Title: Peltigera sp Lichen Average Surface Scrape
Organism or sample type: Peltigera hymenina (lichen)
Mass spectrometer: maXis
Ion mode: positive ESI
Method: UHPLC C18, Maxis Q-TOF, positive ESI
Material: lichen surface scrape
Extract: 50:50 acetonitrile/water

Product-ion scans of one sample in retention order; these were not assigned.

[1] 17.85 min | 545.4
mz,intensity
150.3,5
153.1,6
166.1,6
166.1,8
177.1,6
236.1,11
266.2,6
432.2,6
485.4,5
503.9,6
541.8,6
542.1,6
545.0,6
545.4,100

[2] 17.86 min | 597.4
mz,intensity
105.1,8
163.0,7
166.6,8
227.0,14
269.0,8
297.1,8
351.1,9
356.1,8
365.1,9
371.2,9
383.3,8
436.4,8
571.4,9
597.4,100

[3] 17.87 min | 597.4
mz,intensity
133.4,3
197.4,3
199.0,3
212.2,3
289.2,3
299.1,3
367.6,3
553.3,3
553.7,3
578.4,3
594.4,3
594.7,4
595.4,5
597.4,100

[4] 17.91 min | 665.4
mz,intensity
140.1,9
159.0,9
235.2,10
249.1,10
283.3,10
357.2,11
439.2,15
597.4,100
598.4,25
599.4,11
619.4,15
645.6,12
647.6,9
663.5,26

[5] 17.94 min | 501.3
mz,intensity
127.4,10
135.1,11
151.0,9
165.0,9
209.9,10
217.9,9
226.9,27
293.2,10
295.0,9
320.2,12
320.9,11
366.2,10
407.3,11
501.3,100

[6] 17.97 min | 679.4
mz,intensity
97.1,3
150.1,3
200.9,5
226.9,5
237.1,4
263.9,3
281.2,3
340.1,3
512.3,3
515.1,3
654.3,3
677.4,10
679.3,3
679.4,100

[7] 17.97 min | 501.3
mz,intensity
159.0,10
226.9,12
229.0,8
230.1,9
367.2,8
399.0,8
442.1,12
453.4,10
455.2,8
467.8,8
499.3,8
499.3,13
501.3,12
501.3,100

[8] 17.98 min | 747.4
mz,intensity
70.1,12
159.0,16
195.0,13
217.1,100
218.1,16
337.1,11
362.9,12
462.1,12
597.5,11
677.1,12
679.4,32
680.4,12
745.6,11
747.4,13

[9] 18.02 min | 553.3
mz,intensity
99.0,7
238.2,7
266.0,7
299.2,39
300.2,10
315.1,6
334.4,7
439.3,6
455.3,10
550.5,6
550.9,6
551.3,7
551.5,8
553.3,100

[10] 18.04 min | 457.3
mz,intensity
157.1,5
159.0,5
177.1,5
274.3,5
315.2,5
333.2,6
377.8,5
392.3,5
403.3,5
426.3,5
452.0,6
454.2,5
455.3,46
457.3,100

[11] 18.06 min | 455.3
mz,intensity
124.1,9
157.0,9
173.1,9
333.2,9
340.9,8
380.8,10
437.4,12
449.3,8
452.3,12
453.2,9
453.3,15
453.4,15
455.3,100
455.4,9

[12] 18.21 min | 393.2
mz,intensity
74.0,5
106.7,5
133.8,5
143.1,5
155.0,6
207.2,5
211.0,4
269.1,5
280.1,5
325.2,26
364.3,4
375.2,5
393.2,100
393.3,6

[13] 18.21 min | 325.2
mz,intensity
81.6,8
115.0,7
121.0,10
173.1,8
194.0,8
206.2,11
229.2,8
244.6,9
255.1,7
287.2,7
323.2,8
325.2,100
325.3,5

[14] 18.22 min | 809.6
mz,intensity
146.1,18
150.1,8
163.1,8
201.0,7
227.0,12
266.0,9
325.2,10
387.0,7
401.9,8
610.9,7
805.7,9
806.6,9
807.5,8
809.6,100

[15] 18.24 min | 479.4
mz,intensity
115.3,12
163.6,10
224.1,10
225.1,10
248.6,13
298.1,10
321.3,11
386.5,11
421.4,14
439.1,9
461.4,47
462.4,27
477.3,11
479.4,100

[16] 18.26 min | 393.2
mz,intensity
118.6,5
150.7,4
172.7,4
193.1,4
193.2,4
204.5,5
236.1,4
251.0,4
253.2,4
263.2,4
325.2,10
329.3,4
337.2,4
393.2,100

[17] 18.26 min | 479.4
mz,intensity
77.5,11
89.7,10
125.1,12
205.1,10
225.1,15
334.2,11
414.3,11
421.4,24
422.4,14
461.4,35
462.4,26
476.3,13
477.4,15
479.4,100

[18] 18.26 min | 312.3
mz,intensity
86.0,9
108.0,9
109.1,8
113.4,9
116.1,8
184.1,8
197.1,10
222.1,7
223.4,7
233.1,12
257.0,10
287.6,8
312.3,9
312.3,100

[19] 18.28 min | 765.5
mz,intensity
91.0,5
226.9,6
357.2,6
362.9,7
411.0,4
498.9,5
566.9,5
626.3,5
627.1,5
634.9,4
661.4,5
763.6,5
765.5,100
765.8,6

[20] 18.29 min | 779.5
mz,intensity
109.1,9
184.1,14
227.0,12
362.9,8
430.9,15
444.9,9
469.9,8
498.3,10
507.1,10
608.9,9
762.7,8
775.5,17
776.5,9
779.5,100

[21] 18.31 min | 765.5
mz,intensity
159.0,7
173.1,8
218.9,7
226.9,11
291.9,7
359.1,7
427.3,8
435.4,7
455.3,7
631.1,7
762.7,8
765.2,8
765.4,10
765.5,100

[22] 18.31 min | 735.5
mz,intensity
133.1,10
136.3,9
173.2,10
226.9,23
238.4,9
302.1,9
309.3,10
435.3,9
474.4,10
506.0,10
715.7,9
732.7,14
733.6,15
735.5,100

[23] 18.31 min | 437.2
mz,intensity
230.1,10
287.2,14
289.6,10
301.3,13
339.3,10
353.3,11
357.4,24
358.4,12
421.4,17
435.3,14
435.3,11
437.2,100
437.3,11
437.4,10

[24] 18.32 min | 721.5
mz,intensity
208.1,7
226.9,9
229.0,7
276.1,7
309.2,7
311.1,7
362.9,7
441.3,11
555.4,7
603.4,7
685.4,13
719.6,8
721.5,100
721.6,7

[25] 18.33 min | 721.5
mz,intensity
159.0,4
184.2,3
227.0,5
244.7,3
345.0,3
367.2,3
430.9,5
581.8,3
674.7,3
687.5,3
702.6,4
719.5,4
719.6,4
721.5,100

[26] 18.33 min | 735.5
mz,intensity
159.0,8
224.2,8
226.6,8
226.9,17
312.3,9
410.3,8
430.9,11
433.2,8
455.3,13
584.9,8
648.6,8
723.4,8
731.5,8
735.5,100

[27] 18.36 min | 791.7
mz,intensity
105.8,7
119.5,7
226.9,7
240.5,6
255.9,7
267.0,6
286.0,7
455.3,10
519.2,6
519.3,8
721.5,10
722.5,15
789.7,14
791.7,100

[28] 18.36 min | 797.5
mz,intensity
60.7,10
201.0,9
204.0,9
329.3,9
415.4,9
497.3,9
519.3,36
520.3,21
543.4,9
793.7,19
794.5,11
794.7,16
797.2,24
797.5,100

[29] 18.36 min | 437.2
mz,intensity
129.1,9
150.0,12
172.1,10
175.2,9
217.1,9
298.1,10
320.9,10
357.3,21
381.3,11
403.8,10
421.4,14
435.3,13
435.3,17
437.2,100

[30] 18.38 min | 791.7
mz,intensity
124.7,5
172.1,6
226.9,5
226.9,5
260.4,5
535.4,5
593.3,5
722.4,5
723.6,5
789.6,8
789.7,7
791.6,5
791.7,100
791.9,5

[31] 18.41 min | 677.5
mz,intensity
172.0,4
175.8,4
200.9,3
271.0,5
321.3,3
333.0,3
338.4,5
339.3,3
389.3,3
402.9,3
468.5,3
613.5,3
659.6,3
677.5,100

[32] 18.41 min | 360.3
mz,intensity
58.0,9
91.3,8
95.3,8
148.9,7
164.9,8
184.9,7
198.0,7
226.6,8
227.0,11
300.4,7
313.2,7
358.1,7
360.3,100
360.4,8

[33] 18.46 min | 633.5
mz,intensity
85.9,3
159.0,5
226.9,9
228.0,5
294.9,3
301.1,3
362.9,13
430.9,5
497.1,4
549.0,4
630.5,3
631.6,3
633.5,100
633.6,3

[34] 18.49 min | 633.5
mz,intensity
52.2,4
88.8,4
101.9,4
157.0,4
159.0,10
217.1,6
226.9,26
294.9,4
301.1,5
346.2,4
378.3,4
584.4,4
631.4,9
633.5,100

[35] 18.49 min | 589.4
mz,intensity
184.9,5
217.1,14
251.2,6
411.0,5
411.4,5
463.3,5
481.0,5
575.5,5
587.4,5
587.5,8
587.6,5
589.3,5
589.4,100
589.6,5

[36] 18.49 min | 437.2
mz,intensity
58.9,12
100.1,29
112.7,10
141.0,9
148.0,11
201.1,10
339.3,9
340.3,11
357.3,28
358.3,9
367.6,10
435.3,10
437.2,100
437.4,18

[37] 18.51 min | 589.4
mz,intensity
71.4,3
80.3,3
208.5,3
261.1,3
312.1,3
315.2,3
377.2,3
395.3,3
456.8,3
587.4,3
587.5,3
589.4,100
589.5,3
589.8,4

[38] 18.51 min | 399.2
mz,intensity
107.1,6
128.1,6
150.1,6
196.7,7
210.1,6
241.6,7
255.2,6
261.1,6
306.3,6
321.3,9
338.3,40
339.3,19
340.4,8
399.2,100

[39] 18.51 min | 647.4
mz,intensity
85.4,13
97.1,13
173.1,16
227.0,17
307.2,11
309.2,33
315.2,14
337.2,12
378.9,14
629.2,12
631.7,11
645.5,13
647.4,100
647.6,12

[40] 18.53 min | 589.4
mz,intensity
108.1,4
137.1,5
162.7,4
173.1,7
181.9,5
217.1,9
253.1,5
376.3,4
377.3,4
455.3,4
564.4,5
587.4,8
587.6,7
589.4,100

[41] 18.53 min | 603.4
mz,intensity
130.0,11
173.1,9
174.1,7
207.1,5
213.1,6
265.1,6
266.0,14
280.9,6
327.4,5
333.2,7
558.4,6
599.9,6
603.4,100
603.5,9

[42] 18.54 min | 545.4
mz,intensity
187.0,3
190.6,4
205.1,3
293.2,3
335.1,4
337.2,7
337.2,5
339.2,3
466.4,4
466.8,3
513.1,4
542.5,4
543.4,4
545.4,100

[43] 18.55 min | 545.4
mz,intensity
217.1,3
234.4,3
271.0,3
311.8,3
337.2,9
337.2,7
399.2,3
481.3,3
519.3,3
532.9,4
541.4,3
543.4,4
543.5,3
545.4,100

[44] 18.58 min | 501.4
mz,intensity
50.9,6
91.0,6
93.0,8
135.5,7
184.9,6
209.1,8
217.2,7
226.9,17
361.3,7
365.3,7
393.2,7
498.4,7
501.3,7
501.4,100

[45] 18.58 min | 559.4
mz,intensity
173.1,6
217.1,9
226.9,7
297.0,6
312.9,7
475.4,7
484.5,7
513.1,7
557.4,9
557.4,7
559.1,9
559.4,100
559.5,11
559.5,8

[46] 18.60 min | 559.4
mz,intensity
159.0,6
201.0,4
206.0,5
375.2,4
478.4,5
483.1,4
502.4,5
513.4,5
557.3,8
557.4,7
557.6,5
559.1,21
559.4,100
559.5,5

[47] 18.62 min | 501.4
mz,intensity
90.3,3
220.1,2
226.9,15
241.7,3
292.5,2
294.9,2
366.0,2
385.9,2
389.6,2
467.3,2
471.3,2
498.4,3
499.4,5
501.4,100

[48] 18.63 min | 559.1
mz,intensity
65.9,3
235.3,3
373.1,3
384.1,3
404.9,3
427.3,3
492.8,3
502.7,4
524.3,3
557.4,3
557.4,4
559.1,100
559.4,81
559.5,4

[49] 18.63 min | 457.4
mz,intensity
134.1,5
162.0,5
300.3,5
360.3,15
366.9,5
393.2,15
420.7,5
445.4,5
455.2,5
455.3,10
455.3,46
455.6,5
457.2,5
457.3,100

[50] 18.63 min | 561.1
mz,intensity
79.5,3
217.1,4
409.5,3
497.4,3
515.8,3
559.1,3
559.1,100
559.4,61
559.5,4
559.5,4
560.8,3
561.1,32
561.4,11
561.5,4

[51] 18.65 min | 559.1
mz,intensity
223.1,2
362.9,1
373.1,2
408.1,1
447.0,1
447.4,1
467.2,1
513.4,1
545.0,1
546.0,1
557.5,1
559.1,100
559.4,37
559.5,2

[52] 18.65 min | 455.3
mz,intensity
360.3,18
371.4,14
388.8,15
394.3,14
410.7,13
425.7,13
426.0,13
440.9,13
453.2,23
453.3,23
455.1,15
455.2,24
455.3,26
455.3,100

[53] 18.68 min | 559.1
mz,intensity
227.0,8
227.2,6
243.0,6
271.7,6
281.0,7
325.3,6
333.1,6
475.9,6
556.2,6
557.4,9
558.9,6
559.1,100
559.4,66
559.5,8

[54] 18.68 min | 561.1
mz,intensity
217.1,9
221.2,7
401.0,6
530.5,6
550.0,6
556.6,6
559.1,100
559.3,8
559.4,56
559.5,9
560.9,7
561.1,39
561.3,7
561.4,17

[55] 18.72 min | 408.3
mz,intensity
164.1,16
206.2,23
220.2,18
221.2,86
222.2,23
236.2,33
249.2,21
250.2,100
251.2,21
264.2,16
266.2,50
278.2,38
362.3,23
406.3,28

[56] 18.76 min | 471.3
mz,intensity
89.7,7
121.1,6
200.9,7
226.9,7
266.0,25
305.2,7
338.1,6
342.3,9
367.2,7
468.3,6
469.3,9
469.4,6
471.1,6
471.3,100

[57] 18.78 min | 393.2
mz,intensity
61.5,4
100.5,4
144.5,4
163.1,4
178.2,12
192.9,5
202.9,4
250.2,4
267.4,4
354.9,4
379.3,4
385.9,4
393.2,100
393.3,4

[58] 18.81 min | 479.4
mz,intensity
221.2,11
225.1,15
250.2,13
251.2,14
321.3,14
362.3,14
421.4,26
422.4,27
461.4,36
462.4,12
463.4,12
477.4,17
479.3,11
479.4,100

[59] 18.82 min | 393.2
mz,intensity
121.3,3
177.0,3
180.8,3
187.6,3
229.7,3
285.4,3
313.2,3
329.2,3
368.2,3
377.6,3
379.6,3
393.1,3
393.2,100
393.3,3

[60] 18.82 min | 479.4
mz,intensity
103.1,13
114.8,8
125.1,8
169.0,8
220.2,8
321.3,16
423.4,9
444.3,8
461.4,38
462.4,17
463.4,11
476.4,8
477.4,9
479.4,100

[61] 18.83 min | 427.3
mz,intensity
122.0,5
122.6,6
159.0,10
175.2,5
201.0,6
226.9,47
311.3,5
357.1,8
360.3,7
419.8,6
424.4,6
424.4,6
427.2,6
427.3,100

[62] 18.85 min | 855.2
mz,intensity
199.1,9
227.0,19
266.0,9
300.1,9
326.1,9
358.1,9
362.9,11
403.0,8
442.9,8
496.3,10
851.6,14
853.6,12
853.7,9
855.2,100

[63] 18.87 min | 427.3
mz,intensity
75.0,8
103.1,10
117.7,8
125.1,8
141.9,8
159.0,10
159.1,9
199.9,8
220.0,9
226.9,32
340.2,8
357.1,12
388.9,9
427.3,100

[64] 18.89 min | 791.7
mz,intensity
224.2,3
227.0,5
266.0,3
267.1,3
320.9,3
362.9,4
380.3,5
483.2,3
566.8,3
634.9,3
667.4,3
789.8,3
791.6,5
791.7,100

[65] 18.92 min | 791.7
mz,intensity
97.0,3
134.3,3
159.0,4
226.9,4
266.0,7
362.9,4
408.3,4
752.0,3
777.8,3
787.7,4
788.5,4
789.7,4
791.5,3
791.7,100

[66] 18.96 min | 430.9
mz,intensity
56.5,7
226.9,8
227.0,100
239.1,7
294.9,10
362.9,11
369.2,7
427.3,7
427.3,8
427.3,17
428.3,14
429.3,20
430.8,14
431.3,16

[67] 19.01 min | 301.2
mz,intensity
95.4,3
98.6,2
107.1,2
149.1,2
153.8,3
165.2,2
245.4,2
270.9,3
289.6,2
293.8,2
299.2,4
301.0,2
301.1,13
301.2,100

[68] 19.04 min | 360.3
mz,intensity
47.0,6
130.2,5
158.1,6
159.0,13
226.9,22
227.3,5
244.6,5
281.0,6
300.3,6
301.2,10
308.3,5
333.8,6
342.8,6
360.3,100

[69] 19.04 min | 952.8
mz,intensity
183.0,20
226.9,40
272.2,19
301.2,20
498.9,17
507.4,17
523.3,18
541.4,17
570.9,17
833.7,18
929.7,18
948.8,21
949.9,26
952.8,100

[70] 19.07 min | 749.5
mz,intensity
109.1,7
116.5,7
129.0,8
189.0,6
221.2,8
226.9,7
266.0,9
362.9,7
408.3,7
474.9,6
615.5,7
745.6,8
747.7,7
749.5,100

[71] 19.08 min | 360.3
mz,intensity
74.4,4
103.9,4
124.7,4
158.9,4
159.0,8
206.7,4
209.4,4
221.8,4
226.9,4
226.9,12
343.2,4
358.1,4
360.2,4
360.3,100

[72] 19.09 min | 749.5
mz,intensity
95.3,7
123.0,7
173.1,8
211.1,6
222.2,7
266.0,9
385.0,7
414.3,6
615.5,6
625.4,6
746.6,8
746.7,7
747.7,6
749.5,100

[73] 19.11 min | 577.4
mz,intensity
92.0,5
226.9,7
308.9,6
354.1,6
405.2,5
441.3,6
474.3,5
514.7,5
558.7,5
573.4,6
574.4,6
574.5,6
575.4,8
577.4,100

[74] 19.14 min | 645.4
mz,intensity
89.2,11
119.0,10
159.0,100
173.1,11
217.1,22
300.5,12
302.2,11
427.2,11
578.4,14
643.5,14
643.5,14
643.6,13
645.4,37
645.7,10

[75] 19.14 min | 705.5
mz,intensity
96.0,7
159.0,8
227.0,14
296.9,8
421.1,8
424.4,8
430.9,15
498.9,8
503.8,7
543.8,7
684.6,7
703.5,9
703.6,9
705.5,100

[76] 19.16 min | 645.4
mz,intensity
61.5,9
67.3,10
112.9,12
159.0,100
173.0,9
217.1,12
297.1,10
430.9,9
511.9,9
576.4,10
577.4,18
642.5,15
643.6,12
645.4,21

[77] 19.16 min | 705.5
mz,intensity
105.2,7
141.0,6
226.8,6
227.0,9
301.1,6
362.9,8
380.3,10
411.4,7
498.9,9
685.6,11
702.6,6
703.5,8
703.6,7
705.5,100

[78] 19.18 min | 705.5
mz,intensity
159.0,8
216.9,5
227.0,20
362.9,6
430.9,28
498.9,6
566.9,7
685.6,7
703.5,6
703.6,5
703.7,7
705.5,100
705.6,6
705.6,10

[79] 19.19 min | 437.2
mz,intensity
57.9,8
120.9,10
136.5,8
290.1,9
301.3,17
321.1,9
357.4,15
371.2,13
435.3,17
435.4,14
435.4,10
437.2,100
437.3,9
437.4,16

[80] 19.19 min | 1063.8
mz,intensity
130.0,8
158.9,9
161.3,9
221.1,8
227.0,17
253.0,8
275.2,8
299.8,7
319.1,7
430.9,8
444.9,8
577.4,100
578.4,56
579.4,14

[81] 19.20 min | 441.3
mz,intensity
192.8,5
216.5,5
237.2,5
337.2,5
371.2,11
413.2,5
415.3,5
421.4,5
424.4,5
439.2,7
439.3,9
439.4,9
441.3,100
441.4,13

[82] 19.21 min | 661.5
mz,intensity
130.0,6
174.9,7
195.1,9
217.1,11
307.3,10
309.3,9
310.3,7
320.9,7
491.9,7
659.5,8
659.5,13
659.6,6
661.5,100
661.6,16

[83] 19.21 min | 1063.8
mz,intensity
159.0,7
201.0,8
226.9,25
261.4,7
272.1,7
447.9,7
508.8,8
516.9,7
577.4,100
578.0,12
578.4,65
579.4,10
579.4,8
1063.8,16

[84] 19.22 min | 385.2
mz,intensity
172.1,7
183.4,6
194.0,7
200.0,7
203.0,7
295.2,6
314.4,6
319.0,7
338.3,6
366.4,6
383.3,15
385.1,7
385.2,100
385.3,8

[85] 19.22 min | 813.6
mz,intensity
191.0,8
235.0,7
246.0,6
327.2,100
328.2,20
335.3,7
386.2,6
431.9,6
642.0,7
749.0,7
810.5,8
813.5,8
813.6,15
813.7,13

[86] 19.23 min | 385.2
mz,intensity
68.7,6
134.3,10
156.3,7
171.2,7
201.1,8
205.5,7
243.1,8
352.2,7
369.3,7
383.0,7
383.3,10
383.3,14
385.2,100
385.3,13

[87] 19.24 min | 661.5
mz,intensity
173.1,8
176.0,10
217.1,16
308.3,8
310.3,8
350.9,9
385.2,9
408.8,8
523.3,8
657.4,9
658.4,9
659.5,12
659.6,9
661.5,100

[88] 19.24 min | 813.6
mz,intensity
114.3,5
326.9,9
327.2,100
328.2,33
329.2,10
386.2,8
401.2,6
455.3,8
527.5,6
810.5,9
810.7,6
811.5,7
813.5,10
813.6,27

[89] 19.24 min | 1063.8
mz,intensity
108.0,8
150.6,10
226.9,9
362.9,16
430.9,8
509.4,9
575.1,12
577.4,100
577.9,11
578.4,43
579.4,9
584.4,9
713.4,9
1063.8,11

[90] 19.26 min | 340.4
mz,intensity
100.1,7
125.7,6
127.1,7
149.1,6
182.2,8
240.2,6
268.3,6
303.3,8
304.3,6
321.3,14
338.2,6
338.3,18
340.3,9
340.4,100

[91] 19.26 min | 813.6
mz,intensity
150.1,9
159.0,12
178.9,9
226.9,38
327.2,100
328.2,25
329.2,14
330.2,12
385.2,10
455.3,13
648.6,10
813.5,21
813.6,27
813.7,13
